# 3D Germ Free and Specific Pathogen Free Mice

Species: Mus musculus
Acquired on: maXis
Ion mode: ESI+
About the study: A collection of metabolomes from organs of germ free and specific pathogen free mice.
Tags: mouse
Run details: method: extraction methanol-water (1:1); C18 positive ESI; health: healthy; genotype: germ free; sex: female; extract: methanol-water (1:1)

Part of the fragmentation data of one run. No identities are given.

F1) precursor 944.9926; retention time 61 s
[944.9877,1000] | [594.8051,435] | [666.7010,412] | [448.8948,374] | [837.8885,359]
[533.8038,344] | [647.6329,344] | [663.6966,344] | [806.4726,344] | [625.6651,336]
[618.6047,321] | [322.2657,313] | [698.7771,313] | [943.2018,305] | [726.8669,298]
[922.0461,290] | [920.1156,282] | [942.6586,282] | [657.1731,259] | [810.6384,252]
[906.7124,252] | [162.0465,244]

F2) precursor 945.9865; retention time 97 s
[943.9884,1000] | [115.0347,174] | [628.2879,160] | [705.1072,151] | [453.9120,146]
[454.8272,129] | [645.0047,109] | [814.6898,93] | [766.5762,91] | [571.6668,89]
[944.1601,87] | [431.9542,75] | [938.5004,75] | [755.4225,71] | [745.5930,69]
[754.1719,69] | [421.2304,67] | [711.6093,67] | [633.7157,65] | [833.6643,63]
[873.9604,63] | [653.1685,61]

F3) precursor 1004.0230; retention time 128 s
[943.9911,1000] | [945.0040,330] | [84.9102,179] | [949.5493,159] | [851.6447,156]
[769.0937,147] | [942.4143,145] | [126.0556,142] | [863.5726,127] | [477.9081,124]
[856.7748,124] | [377.2624,113] | [637.7104,113] | [821.4558,113] | [944.0906,113]
[726.8400,110] | [167.0364,107] | [632.6105,104] | [912.5817,104] | [949.0776,98]
[309.2814,95] | [817.5180,95]

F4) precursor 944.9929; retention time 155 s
[818.7230,1000] | [944.9958,886] | [693.5214,828] | [671.0293,799] | [941.6391,799]
[350.1240,685] | [634.5866,671] | [548.7363,657] | [666.9829,657] | [868.8903,643]
[942.4200,543] | [790.7153,471] | [943.4028,471] | [762.5142,457] | [685.8735,400]
[730.5745,386] | [598.6895,371]

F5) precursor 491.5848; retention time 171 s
[136.0600,1000] | [112.0508,303] | [269.0664,143] | [312.0598,139] | [415.6718,139]
[157.0924,131] | [136.0831,127] | [295.8900,121] | [378.9747,119] | [330.0529,115]
[271.0100,110] | [392.7462,108] | [84.0788,106] | [137.0634,102] | [463.2001,102]
[152.0582,100] | [383.1850,100] | [387.2191,98] | [232.9358,94] | [226.0909,92]
[422.8844,92] | [286.9251,88]

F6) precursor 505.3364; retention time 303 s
[505.3310,1000] | [402.7282,160] | [216.0017,143] | [317.8629,137] | [373.1845,117]
[143.0930,112] | [349.8674,112] | [123.1158,108] | [330.8434,106] | [112.0861,102]
[298.0549,102] | [347.0399,100] | [466.9209,100] | [448.8694,98] | [333.9384,94]
[339.1275,90] | [361.8516,90] | [316.9102,88] | [415.1491,86] | [335.0109,84]
[280.0972,82] | [173.0943,80]

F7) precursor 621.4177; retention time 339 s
[621.4148,1000] | [463.5291,159] | [539.0563,149] | [341.0555,147] | [110.9775,145]
[618.7177,132] | [393.2660,130] | [168.8576,124] | [430.1132,124] | [405.9937,122]
[496.1208,122] | [240.1259,120] | [139.1330,118] | [372.2441,118] | [385.1054,118]
[258.9987,116] | [297.0124,116] | [453.1285,112] | [444.9483,110] | [607.3339,110]
[355.1369,106] | [199.1030,104]

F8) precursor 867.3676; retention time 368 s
[453.1666,1000] | [437.1921,305] | [454.1731,294] | [455.1691,260] | [438.2027,208]
[725.5650,174] | [454.2849,165] | [225.0966,153] | [321.1247,136] | [660.2748,121]
[651.3359,114] | [372.9005,112] | [538.4200,112] | [667.2963,112] | [528.6448,108]
[735.0248,104] | [374.7376,102] | [176.0649,100] | [566.1339,100] | [265.1387,97]
[820.8804,97] | [829.9895,97]

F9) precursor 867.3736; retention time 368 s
[453.1687,1000] | [454.1705,492] | [455.1687,242] | [695.0457,160] | [381.0400,136]
[86.0976,134] | [776.1161,132] | [601.2360,123] | [437.1934,119] | [456.1679,115]
[604.2911,115] | [668.1027,115] | [393.3034,110] | [563.3797,110] | [647.8299,106]
[622.6901,104] | [180.0756,101] | [725.0510,101] | [335.2121,99] | [419.0587,99]
[807.1215,99] | [865.2555,99]

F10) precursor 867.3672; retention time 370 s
[453.1670,1000] | [454.1750,373] | [455.1772,104] | [349.6815,93] | [437.1914,88]
[436.1660,78] | [832.9642,76] | [438.1984,74] | [651.0364,73] | [455.1634,72]
[495.7581,70] | [567.1179,70] | [865.4601,68] | [187.1431,65] | [310.9405,65]
[456.1793,65] | [806.9973,65] | [431.7269,64] | [539.0474,64] | [543.1442,64]
[249.1076,62] | [692.0303,62]

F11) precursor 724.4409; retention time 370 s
[437.1920,1000] | [438.1917,255] | [421.1610,102] | [473.8404,102] | [403.9338,91]
[257.1148,87] | [311.1614,86] | [462.1780,86] | [384.7703,84] | [138.0636,83]
[184.0694,80] | [517.0678,80] | [326.2531,79] | [601.0410,79] | [225.9623,78]
[236.0986,78] | [468.9979,75] | [660.0244,69] | [336.9383,68] | [427.1956,68]
[312.2353,67] | [307.2082,65]

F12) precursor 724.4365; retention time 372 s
[437.1936,1000] | [438.2038,256] | [119.0857,177] | [439.2155,144] | [54.9158,142]
[454.1643,102] | [545.1522,98] | [210.1175,96] | [438.1052,96] | [451.4464,96]
[499.4830,96] | [479.8524,94] | [576.7398,93] | [110.0790,91] | [406.1583,88]
[424.7218,86] | [502.8651,84] | [563.8517,81] | [185.0443,79] | [401.1740,79]
[429.0424,79] | [624.1046,79]

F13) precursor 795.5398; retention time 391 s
[795.5445,1000] | [184.0713,126] | [376.7719,119] | [586.4855,112] | [470.3935,103]
[728.9739,103] | [444.1772,99] | [451.1716,98] | [292.9055,96] | [393.2582,96]
[497.1885,94] | [567.0230,94] | [117.0883,91] | [281.1126,91] | [181.1253,89]
[532.1282,89] | [631.1009,87] | [282.0733,84] | [663.6703,84] | [190.1325,82]
[493.0484,82] | [657.3814,80]

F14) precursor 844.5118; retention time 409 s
[518.3226,1000] | [459.2433,400] | [519.3193,365] | [460.2484,306] | [104.1067,301]
[184.0760,233] | [233.1725,214] | [520.3239,192] | [407.3033,139] | [537.3943,122]
[536.7423,111] | [357.1479,109] | [433.1696,109] | [234.1752,105] | [518.2528,105]
[793.0145,103] | [705.3131,102] | [771.1014,100] | [495.2183,96] | [813.5610,96]
[470.6524,92] | [471.1010,90]

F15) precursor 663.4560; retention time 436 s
[343.2229,1000] | [184.0760,332] | [344.2285,197] | [341.2157,177] | [245.0426,156]
[343.2952,128] | [325.2106,116] | [461.1404,110] | [142.9480,105] | [227.1802,104]
[345.0469,98] | [348.0739,94] | [390.2762,93] | [147.0820,91] | [204.1414,91]
[340.1864,91] | [474.1695,90] | [581.3798,90] | [341.1476,88] | [95.0877,85]
[365.2591,85] | [365.1970,84]

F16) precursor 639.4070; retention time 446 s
[639.4056,1000] | [184.0748,245] | [115.9597,182] | [415.1166,155] | [283.2330,148]
[525.1312,139] | [458.2334,134] | [143.0716,132] | [338.1690,130] | [542.2550,130]
[357.6551,125] | [385.1992,125] | [164.9312,120] | [222.1063,118] | [233.1208,118]
[245.9363,116] | [380.1286,114] | [478.7251,114] | [280.9194,111] | [365.2474,111]
[549.7285,111] | [313.2160,109]

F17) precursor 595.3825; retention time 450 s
[595.3784,1000] | [320.2319,271] | [319.2318,240] | [301.1396,208] | [453.3188,190]
[184.9981,172] | [240.9243,165] | [291.9433,158] | [184.0988,156] | [160.1087,152]
[318.2100,152] | [247.2534,147] | [113.0582,143] | [543.8481,140] | [165.1175,136]
[261.0436,136] | [108.0858,129] | [471.2429,124] | [538.3860,122] | [489.3651,120]
[212.1536,115] | [293.1979,109]

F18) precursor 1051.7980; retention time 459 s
[537.3936,1000] | [538.4019,371] | [539.3952,110] | [874.5079,83] | [430.9719,72]
[537.4867,67] | [421.3247,66] | [924.4930,66] | [652.3058,61] | [164.9314,60]
[371.1602,60] | [432.9633,60] | [144.0435,59] | [837.6935,57] | [541.3997,56]
[667.5074,55] | [537.8625,54] | [607.9377,54] | [637.0359,54] | [769.4030,54]
[837.6532,54] | [1037.9786,53]

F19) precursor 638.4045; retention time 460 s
[184.0722,1000] | [389.8996,106] | [186.0978,100] | [636.4125,98] | [134.0227,87]
[267.0651,83] | [142.0583,80] | [185.0917,76] | [315.1790,75] | [435.1126,75]
[376.2479,74] | [233.0452,70] | [363.2524,69] | [183.0654,68] | [342.3054,68]
[413.1350,68] | [437.3588,68] | [117.9376,66] | [318.2142,66] | [527.1472,64]
[638.4139,62] | [337.1358,58]

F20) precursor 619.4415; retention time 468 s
[619.4395,1000] | [322.2444,202] | [224.0423,157] | [583.4045,155] | [184.0757,145]
[300.8863,145] | [375.2498,145] | [380.9550,143] | [424.3289,143] | [567.0238,141]
[337.2050,138] | [341.2617,138] | [573.3239,136] | [240.9648,133] | [296.1433,133]
[140.0703,131] | [163.0756,131] | [319.1190,131] | [497.2734,129] | [206.0602,121]
[350.3029,121] | [454.0310,121]

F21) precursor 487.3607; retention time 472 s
[487.3605,1000] | [316.1782,102] | [106.0271,101] | [293.8930,99] | [158.0180,98]
[329.1390,96] | [283.1060,91] | [132.1056,90] | [343.2399,90] | [311.0667,87]
[98.9861,85] | [219.9431,82] | [399.2135,82] | [137.0588,81] | [259.1236,77]
[315.1843,77] | [342.2756,76] | [298.2403,74] | [161.0989,73] | [415.2666,71]
[371.1539,68] | [372.1600,68]

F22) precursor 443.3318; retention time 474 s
[443.3365,1000] | [217.1981,107] | [360.2573,104] | [304.0803,102] | [85.1063,99]
[424.3855,99] | [189.1252,96] | [324.2990,93] | [98.9841,88] | [139.0814,85]
[162.0489,80] | [234.7869,80] | [278.0514,79] | [93.0689,77] | [184.0719,76]
[253.2502,76] | [107.0859,72] | [173.0838,69] | [282.0332,69] | [249.0039,68]
[400.2942,65] | [311.1822,58]

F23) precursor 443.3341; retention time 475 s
[443.3332,1000] | [85.1026,159] | [329.8280,140] | [147.1156,133] | [431.1569,131]
[165.1303,127] | [168.0371,121] | [437.1751,108] | [239.1658,106] | [120.0820,100]
[209.1331,100] | [265.1644,99] | [156.0749,97] | [260.0266,95] | [361.0917,95]
[187.0478,91] | [425.1844,91] | [327.1871,83] | [147.0818,80] | [163.1439,78]
[231.0554,78] | [338.0007,74]

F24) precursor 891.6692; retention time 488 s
[537.3950,1000] | [538.3987,362] | [539.3797,153] | [539.3942,128] | [376.3248,99]
[184.0796,95] | [377.2682,83] | [399.0746,80] | [379.2418,79] | [379.3154,79]
[379.1528,77] | [357.2419,69] | [88.0415,68] | [693.4747,65] | [505.1769,62]
[293.1507,60] | [378.2595,60] | [501.1816,59] | [535.5734,59] | [687.4105,58]
[309.1800,57] | [726.2399,56]

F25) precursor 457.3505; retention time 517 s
[457.3514,1000] | [88.0751,102] | [355.1782,93] | [317.1331,86] | [169.0204,82]
[111.0425,75] | [211.1560,70] | [189.0132,69] | [86.0958,65] | [389.2046,61]
[133.1012,60] | [257.1498,60] | [154.1340,56] | [449.8763,55] | [432.8261,52]
[371.1596,47] | [393.3410,47] | [172.0080,45] | [245.0051,45] | [333.1795,45]
[437.9320,45] | [265.2519,43]

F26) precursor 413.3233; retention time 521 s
[413.3227,1000] | [117.8510,165] | [400.0001,141] | [311.2489,126] | [299.1161,116]
[310.2782,107] | [189.1197,105] | [80.9443,104] | [301.0859,104] | [107.0489,102]
[159.1143,100] | [84.0569,96] | [191.1178,94] | [123.1157,92] | [287.1977,92]
[329.2074,91] | [281.2826,83] | [311.2769,83] | [315.1185,83] | [137.1285,79]
[185.0063,79] | [226.2073,79]

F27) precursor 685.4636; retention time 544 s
[685.4645,1000] | [335.2391,275] | [683.4633,256] | [202.0336,190] | [409.2487,182]
[153.0550,173] | [323.2261,171] | [374.2643,163] | [371.1903,159] | [351.3189,156]
[321.2528,147] | [407.2927,147] | [469.3810,147] | [271.0885,145] | [261.0695,142]
[335.2177,140] | [355.1895,140] | [383.2705,140] | [683.0651,140] | [201.1051,137]
[268.9685,137] | [231.0948,133]

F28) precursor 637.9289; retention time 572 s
[87.0418,1000] | [200.1170,673] | [203.1296,642] | [229.1471,519] | [467.0972,494]
[635.3976,475] | [186.8822,414] | [383.2318,407] | [394.2091,407] | [190.9009,395]
[397.1945,395] | [319.2583,389] | [493.3932,389] | [256.8345,383] | [265.1743,383]
[172.0003,376] | [53.8982,370] | [450.4629,358] | [191.1482,352] | [233.1725,352]
[261.1658,352] | [326.8495,352]

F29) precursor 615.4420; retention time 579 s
[615.4433,1000] | [238.1924,150] | [331.0821,146] | [203.1258,142] | [558.5962,140]
[234.1874,136] | [207.9133,125] | [187.0806,123] | [507.9596,119] | [173.0891,117]
[504.7792,117] | [89.0572,115] | [117.0949,113] | [170.9643,109] | [597.4416,109]
[221.0589,107] | [87.0446,105] | [324.0702,105] | [343.2251,105] | [365.1222,105]
[465.2816,105] | [473.3170,105]

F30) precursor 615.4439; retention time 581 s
[615.4435,1000] | [159.0417,151] | [310.2084,144] | [283.2733,142] | [306.8182,138]
[87.0539,131] | [573.0430,131] | [141.0884,129] | [311.2842,125] | [447.5186,125]
[547.3636,125] | [281.1728,121] | [161.1444,119] | [312.3079,119] | [355.2196,119]
[573.7267,119] | [263.1615,114] | [342.7760,112] | [284.8178,110] | [356.3332,110]
[242.8475,108] | [355.3395,108]

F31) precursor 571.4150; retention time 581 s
[571.4167,1000] | [283.2599,251] | [371.1560,227] | [284.8144,189] | [427.2203,150]
[503.3690,144] | [557.5538,129] | [184.0748,127] | [178.0911,124] | [291.3055,124]
[265.2488,120] | [405.3254,120] | [179.1059,118] | [555.1906,118] | [230.1409,116]
[523.4246,114] | [271.9730,112] | [568.3590,112] | [137.9656,109] | [219.0067,109]
[229.2010,107] | [268.1054,107]

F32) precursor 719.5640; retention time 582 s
[184.0718,1000] | [233.1706,150] | [578.5314,148] | [577.5245,140] | [185.0755,134]
[117.8576,132] | [173.1179,130] | [422.7985,130] | [577.6042,126] | [687.6501,126]
[331.2485,124] | [687.4624,124] | [399.2731,122] | [356.1681,117] | [477.3084,117]
[619.4106,113] | [321.2387,107] | [371.7307,107] | [330.9158,105] | [255.1710,103]
[358.1253,103] | [476.2407,103]

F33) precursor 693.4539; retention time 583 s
[693.4551,1000] | [505.3497,169] | [437.2139,144] | [506.3456,99] | [483.3708,70]
[691.5096,67] | [211.0944,63] | [691.4575,60] | [691.3432,40] | [226.0879,39]
[505.4061,35] | [193.0783,34] | [690.4937,34] | [189.1035,33] | [411.8992,33]
[108.0901,32] | [330.7675,32] | [500.0829,32] | [183.1778,31] | [484.3655,30]
[227.1268,29] | [361.2091,28]

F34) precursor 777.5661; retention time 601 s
[777.5678,1000] | [184.0736,633] | [185.0741,235] | [233.1725,211] | [297.1737,211]
[204.1584,197] | [186.1291,182] | [510.5840,182] | [175.1414,178] | [213.0118,159]
[406.9960,159] | [163.0856,156] | [281.0895,156] | [186.0760,154] | [648.4828,152]
[117.0928,149] | [217.1456,145] | [535.4354,145] | [223.1118,142] | [284.8224,142]
[448.3180,142] | [589.4937,142]

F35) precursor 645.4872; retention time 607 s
[645.4882,1000] | [311.0458,145] | [139.0159,123] | [221.1121,118] | [297.1874,108]
[311.0107,103] | [343.2142,101] | [642.7300,97] | [477.3563,94] | [642.9921,89]
[116.0775,87] | [148.0890,87] | [553.4590,87] | [374.8339,86] | [397.2223,86]
[642.5587,86] | [643.4307,86] | [207.0915,84] | [302.8167,84] | [625.6849,84]
[313.1352,82] | [317.3210,82]

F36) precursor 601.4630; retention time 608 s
[601.4651,1000] | [166.1000,153] | [133.0876,148] | [146.9109,148] | [154.0551,148]
[155.1030,144] | [314.2830,139] | [371.1560,137] | [416.7222,132] | [175.9937,130]
[281.9233,130] | [124.0904,125] | [157.1198,125] | [477.5344,118] | [355.1635,116]
[474.2993,111] | [87.0428,107] | [247.8323,107] | [184.8956,104] | [435.3030,104]
[301.1344,102] | [477.4214,102]

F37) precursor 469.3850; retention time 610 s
[469.3846,1000] | [462.7594,67] | [448.4651,62] | [175.0350,59] | [163.9040,58]
[399.9883,56] | [209.1849,55] | [385.1680,52] | [425.3199,52] | [431.1406,51]
[466.4184,50] | [213.0088,49] | [390.2446,47] | [466.4571,47] | [453.2261,46]
[159.1194,45] | [135.0762,44] | [239.2366,44] | [434.4116,44] | [163.8811,42]
[231.2399,42] | [341.1989,42]

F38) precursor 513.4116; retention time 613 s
[513.4125,1000] | [336.7997,95] | [371.1613,95] | [149.1310,91] | [354.8264,89]
[184.9145,88] | [184.8906,85] | [175.1114,84] | [202.0366,82] | [233.2241,82]
[143.0455,80] | [371.1981,80] | [347.9701,78] | [452.3211,78] | [180.0383,75]
[332.9729,75] | [343.2325,72] | [353.2293,72] | [328.0689,71] | [411.2822,68]
[472.2754,68] | [172.1124,67]

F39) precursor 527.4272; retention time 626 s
[527.4275,1000] | [507.4169,83] | [135.1155,79] | [226.2553,78] | [284.8278,78]
[524.8126,78] | [525.4205,78] | [253.0669,76] | [149.0193,71] | [485.4642,71]
[508.4301,71] | [383.2434,67] | [155.0783,66] | [237.1046,66] | [525.3532,66]
[111.0928,64] | [240.2247,63] | [191.0328,61] | [357.1393,61] | [205.0455,59]
[301.1413,58] | [357.1066,58]

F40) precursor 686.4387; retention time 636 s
[686.4380,1000] | [203.1427,654] | [437.1004,562] | [447.2912,554] | [177.1241,539]
[186.1221,539] | [80.9497,523] | [117.0896,508] | [265.0220,492] | [337.2009,485]
[242.8412,477] | [459.3233,477] | [289.1481,469] | [559.3854,461] | [267.0224,454]
[316.1710,446] | [460.3975,438] | [206.7740,431] | [181.9476,423] | [195.0816,423]
[306.9747,423] | [591.4689,415]

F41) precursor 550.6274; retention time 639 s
[550.6245,1000] | [548.4440,168] | [217.0664,166] | [269.8756,152] | [333.1687,147]
[154.1020,143] | [268.2616,133] | [160.1340,128] | [133.0806,126] | [216.9171,126]
[385.1748,126] | [525.6188,124] | [255.1583,116] | [505.3376,116] | [124.0860,114]
[423.9887,112] | [503.3822,109] | [251.0062,107] | [429.2688,103] | [517.5018,103]
[294.0328,101] | [309.1589,101]

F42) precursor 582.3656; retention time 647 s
[537.5333,1000] | [281.2896,479] | [579.3632,446] | [198.8675,409] | [580.2612,403]
[301.7901,365] | [326.3177,365] | [282.2884,360] | [284.8244,360] | [321.8981,360]
[80.9530,355] | [87.0446,349] | [357.1366,344] | [396.7825,323] | [538.5496,323]
[273.7099,317] | [279.1897,317] | [243.9422,312] | [445.1583,312] | [325.1338,306]
[435.2656,306] | [496.4532,306]

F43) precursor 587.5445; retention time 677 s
[587.5458,1000] | [158.9663,164] | [187.1103,126] | [260.1355,121] | [385.2379,111]
[421.3401,111] | [202.0702,102] | [318.2844,102] | [456.1461,102] | [310.8315,101]
[418.1147,101] | [419.0134,99] | [422.1565,99] | [233.1813,96] | [162.9940,94]
[333.1212,94] | [361.0462,94] | [347.1321,93] | [501.3233,93] | [177.1293,91]
[213.0173,89] | [461.2592,89]

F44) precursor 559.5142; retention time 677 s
[559.5176,1000] | [557.4495,286] | [456.1206,208] | [124.0858,205] | [277.2265,178]
[318.9337,176] | [321.1385,170] | [468.1712,168] | [408.8383,165] | [500.3757,165]
[557.5213,162] | [274.1274,157] | [406.2339,157] | [221.7448,151] | [140.9584,149]
[175.1296,149] | [177.0472,149] | [218.9181,149] | [307.1173,149] | [368.1935,149]
[90.9789,138] | [516.4617,138]

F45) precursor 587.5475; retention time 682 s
[587.5456,1000] | [87.0434,233] | [158.9699,171] | [569.8148,166] | [273.1084,160]
[153.0944,155] | [585.4756,155] | [95.0876,150] | [180.1343,147] | [422.2918,144]
[254.8187,139] | [422.2387,139] | [260.9443,136] | [415.2787,136] | [416.1096,136]
[107.0818,134] | [315.1858,134] | [283.2731,131] | [304.1360,131] | [533.4500,131]
[348.9793,128] | [312.9488,126]

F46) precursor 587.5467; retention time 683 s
[587.5450,1000] | [190.9036,201] | [585.4415,172] | [273.1970,166] | [146.0255,148]
[567.6678,148] | [453.2261,134] | [295.1415,132] | [546.3361,130] | [443.2896,128]
[303.1868,125] | [186.1247,123] | [226.9524,123] | [414.9222,123] | [541.3806,123]
[313.1914,121] | [283.2665,119] | [315.1964,119] | [184.8860,112] | [235.9092,112]
[471.3340,112] | [252.1317,107]

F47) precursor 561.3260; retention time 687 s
[559.5140,1000] | [561.3220,428] | [559.3762,386] | [515.3177,225] | [282.2837,217]
[558.4853,161] | [358.1364,157] | [478.5163,157] | [163.0068,155] | [418.2084,147]
[90.9751,128] | [385.9564,128] | [277.1804,126] | [336.8068,126] | [216.9170,122]
[306.2054,122] | [399.3722,122] | [503.7924,122] | [323.1760,120] | [158.9614,109]
[523.0286,109] | [184.9685,107]

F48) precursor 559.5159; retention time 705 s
[559.5210,1000] | [557.4682,205] | [184.9879,174] | [557.4492,159] | [220.9234,145]
[357.1411,141] | [120.9859,139] | [357.0848,139] | [423.1877,139] | [368.1909,137]
[333.0280,130] | [515.3173,130] | [226.9949,128] | [242.0154,128] | [383.1546,128]
[203.0242,126] | [135.0026,123] | [147.0798,123] | [516.3226,121] | [518.9736,121]
[222.8688,119] | [357.2313,119]

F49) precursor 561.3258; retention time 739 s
[559.3820,1000] | [559.5141,785] | [561.3216,448] | [515.3160,320] | [557.3761,320]
[558.4919,250] | [220.9942,212] | [392.2386,198] | [80.9516,195] | [334.9641,189]
[179.0795,186] | [193.0798,180] | [392.7979,180] | [149.9796,174] | [300.0009,172]
[97.0811,169] | [357.1446,166] | [392.9949,166] | [119.0954,163] | [120.0017,163]
[135.0026,163] | [504.3865,163]

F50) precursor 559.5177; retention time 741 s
[559.5190,1000] | [218.9182,483] | [226.9515,467] | [557.4933,309] | [177.1111,297]
[294.9301,293] | [275.1590,286] | [230.9989,266] | [205.0599,262] | [261.1758,255]
[183.1053,251] | [196.8684,239] | [422.1369,239] | [399.1900,235] | [327.2343,232]
[404.0421,228] | [219.0597,224] | [118.9717,220] | [208.8920,220] | [374.2147,220]
[200.9560,216] | [293.1805,216]

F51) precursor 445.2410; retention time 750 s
[445.2423,1000] | [443.3280,224] | [399.2320,222] | [305.1977,146] | [353.2256,137]
[134.9977,127] | [107.9683,118] | [216.8615,116] | [345.3054,112] | [139.1050,110]
[443.2354,110] | [242.9436,103] | [342.1921,101] | [187.1567,97] | [299.1439,97]
[443.1977,97] | [227.0184,95] | [207.1001,91] | [354.2499,91] | [148.9359,89]
[208.8918,89] | [317.1652,89]

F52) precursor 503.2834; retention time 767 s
[503.2801,1000] | [457.2837,318] | [148.9841,282] | [371.1642,246] | [120.8525,207]
[207.0232,190] | [157.0901,182] | [368.0191,179] | [165.1256,173] | [218.9923,173]
[399.2489,173] | [121.0974,170] | [201.1027,170] | [226.9469,165] | [184.8905,162]
[352.1883,162] | [103.0156,159] | [115.9642,159] | [432.2276,151] | [285.0699,148]
[469.5671,145] | [501.2713,145]

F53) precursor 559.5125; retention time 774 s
[559.5170,1000] | [557.4910,168] | [233.2237,166] | [557.2966,155] | [224.1161,153]
[284.9064,146] | [446.2487,144] | [221.9904,142] | [226.9515,142] | [336.9816,142]
[557.5397,138] | [515.3643,136] | [343.1288,134] | [348.8636,132] | [370.9256,132]
[107.9618,130] | [506.9288,130] | [425.2660,125] | [208.8829,123] | [308.0863,123]
[508.3127,123] | [190.9116,119]

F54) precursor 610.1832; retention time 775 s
[355.0693,1000] | [239.0942,602] | [282.3163,512] | [149.0434,438] | [221.0833,345]
[299.0612,302] | [356.0657,285] | [240.0922,270] | [167.0528,250] | [301.0603,240]
[418.9911,233] | [357.0651,227] | [287.0039,222] | [303.0239,207] | [520.5833,192]
[266.9991,185] | [344.9736,183] | [416.0336,178] | [358.0671,175] | [521.5790,175]
[282.2754,170] | [400.9859,168]

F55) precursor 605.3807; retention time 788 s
[537.3926,1000] | [538.3937,298] | [603.4111,254] | [282.3148,172] | [538.6585,117]
[540.3911,115] | [184.9735,113] | [539.3959,113] | [338.3840,109] | [177.1158,106]
[198.9175,106] | [429.2760,101] | [382.9856,99] | [482.2622,99] | [105.0670,88]
[335.1993,87] | [528.1545,83] | [161.0178,80] | [132.9909,79] | [182.8439,79]
[338.1208,77] | [371.3580,77]

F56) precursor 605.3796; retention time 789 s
[537.3920,1000] | [538.3969,258] | [282.3152,147] | [539.4023,88] | [107.9660,69]
[603.4153,68] | [525.6592,58] | [602.4616,56] | [536.3042,55] | [208.9088,48]
[340.9599,48] | [538.5254,48] | [371.1861,45] | [383.2817,45] | [102.0672,44]
[487.3838,43] | [540.3895,43] | [539.9148,41]

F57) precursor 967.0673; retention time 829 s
[922.0082,1000] | [923.0070,226] | [739.0872,101] | [653.3655,91] | [783.4976,80]
[686.3358,76] | [202.9812,72] | [744.6960,67] | [885.4380,66] | [895.3317,66]
[677.9719,62] | [696.7225,62] | [470.2032,61] | [742.6852,60] | [923.5779,59]
[155.9828,58] | [700.1793,58] | [738.8980,58] | [912.9102,58] | [455.1021,57]
[459.1268,57] | [184.9872,55]
